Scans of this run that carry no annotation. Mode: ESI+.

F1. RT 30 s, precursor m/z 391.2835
m/z | abundance [%]
150.050 | 100
167.993 | 49
149.114 | 47
280.986 | 39
166.804 | 27
334.039 | 26
168.879 | 21
215.010 | 20
196.038 | 15
151.088 | 13
351.800 | 8
365.786 | 7
307.873 | 5
346.951 | 5
261.777 | 5
374.798 | 4
373.250 | 3
320.917 | 3

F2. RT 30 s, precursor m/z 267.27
m/z | abundance [%]
225.929 | 100
248.884 | 39
185.110 | 34
211.076 | 34
220.970 | 26
231.255 | 20
209.192 | 18
250.064 | 13
225.262 | 10
123.098 | 9
117.057 | 9
155.172 | 8
223.118 | 8
146.848 | 7
238.939 | 7
83.032 | 6
99.993 | 6
160.112 | 6
207.158 | 6
189.039 | 6
97.066 | 5
210.074 | 5
77.030 | 5
141.951 | 5
185.967 | 4
223.961 | 4
220.031 | 4
149.191 | 4
244.109 | 4
172.785 | 3
153.202 | 2

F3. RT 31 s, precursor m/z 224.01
m/z | abundance [%]
182.857 | 100
177.960 | 29
164.938 | 19
177.012 | 16
207.998 | 8
206.147 | 6
207.009 | 6
181.220 | 4
166.978 | 4
136.999 | 3
193.081 | 3
121.051 | 3
194.863 | 2
181.903 | 2

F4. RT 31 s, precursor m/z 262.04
m/z | abundance [%]
220.817 | 100
219.910 | 92
205.988 | 35
179.043 | 32
243.027 | 30
202.106 | 25
233.792 | 20
233.159 | 19
226.163 | 18
177.837 | 17
238.837 | 12
131.130 | 10
148.152 | 10
203.089 | 9
173.075 | 9
153.051 | 7
201.203 | 7
243.779 | 7
189.957 | 6
247.212 | 6
196.955 | 4
205.167 | 4
215.917 | 3
107.083 | 2

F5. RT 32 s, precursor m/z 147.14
m/z | abundance [%]
129.008 | 100
130.005 | 39
105.883 | 35
73.018 | 26
100.934 | 21
119.074 | 20
137.958 | 12
134.975 | 10
102.978 | 8
54.958 | 6
126.933 | 6
104.031 | 3
86.041 | 3
144.124 | 3
117.048 | 2

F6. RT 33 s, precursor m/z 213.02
m/z | abundance [%]
166.811 | 100
195.122 | 60
172.040 | 38
170.006 | 18
194.225 | 18
169.153 | 11
88.096 | 9
177.220 | 7
185.027 | 7
122.992 | 5
154.070 | 5
170.980 | 5
196.086 | 4
149.123 | 4
154.829 | 4
174.973 | 4
119.002 | 3
149.998 | 3
121.056 | 3
91.013 | 2
152.987 | 2
85.999 | 2
107.089 | 2
94.113 | 2

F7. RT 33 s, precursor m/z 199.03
m/z | abundance [%]
157.913 | 100
96.991 | 78
82.999 | 73
110.989 | 38
94.963 | 35
120.973 | 34
106.973 | 33
68.999 | 30
99.952 | 28
180.989 | 28
81.010 | 25
92.992 | 25
114.040 | 22
163.206 | 15
139.082 | 14
71.941 | 13
128.166 | 13
156.141 | 11
125.088 | 11
66.928 | 11
85.938 | 9
156.954 | 8
135.034 | 8
109.094 | 7
123.923 | 7
83.937 | 7
123.050 | 7
98.129 | 7
84.908 | 6
180.135 | 6
112.040 | 6
82.050 | 6
95.962 | 5
71.029 | 4
90.950 | 4
99.031 | 4

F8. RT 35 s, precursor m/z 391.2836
m/z | abundance [%]
148.939 | 100
149.919 | 65
167.000 | 32
280.069 | 25
278.994 | 19
167.891 | 17
350.959 | 15
261.144 | 10
261.759 | 4
331.242 | 3
259.998 | 2

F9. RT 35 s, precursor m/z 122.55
m/z | abundance [%]
103.879 | 100
101.988 | 71
80.906 | 38
87.898 | 32
95.086 | 19
104.989 | 17
79.043 | 9
69.027 | 8
106.950 | 7
74.962 | 4
89.864 | 4

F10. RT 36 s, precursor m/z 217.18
m/z | abundance [%]
199.088 | 100
173.101 | 80
155.025 | 55
127.020 | 37
184.994 | 31
174.971 | 28
170.892 | 18
180.940 | 18
175.905 | 16
145.073 | 14
199.977 | 12
191.231 | 11
73.067 | 10
190.052 | 10
81.888 | 7
208.183 | 7
95.073 | 6
110.911 | 6
173.896 | 5
113.020 | 4
146.869 | 4
130.008 | 4
132.872 | 3
172.122 | 3
98.966 | 2
157.126 | 2
179.045 | 2

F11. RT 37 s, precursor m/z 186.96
m/z | abundance [%]
124.882 | 100
142.892 | 99
168.947 | 37
87.913 | 33
155.085 | 17
163.893 | 13
130.135 | 13
131.120 | 11
144.960 | 9
100.937 | 8
170.017 | 7
157.025 | 7
126.015 | 6
128.079 | 6
137.145 | 5
109.051 | 4
135.963 | 3
111.031 | 3
174.826 | 2

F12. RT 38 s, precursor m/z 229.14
m/z | abundance [%]
211.028 | 100
146.936 | 30
129.075 | 29
187.969 | 23
193.031 | 14
186.916 | 9
110.951 | 4
83.055 | 3
212.101 | 2
217.966 | 2
156.952 | 2

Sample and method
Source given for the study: sea water
Acquired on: TSQ Vantage (Thermo Scientific)
Setting: coastal bay, surface water
Method: reverse phase LC, TSQ Vantage SRM, ESI
Material: surface seawater
Data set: MetaboLights MTBLS293 - GNPS Metabolites from surface seawater collected in Narragansett Bay
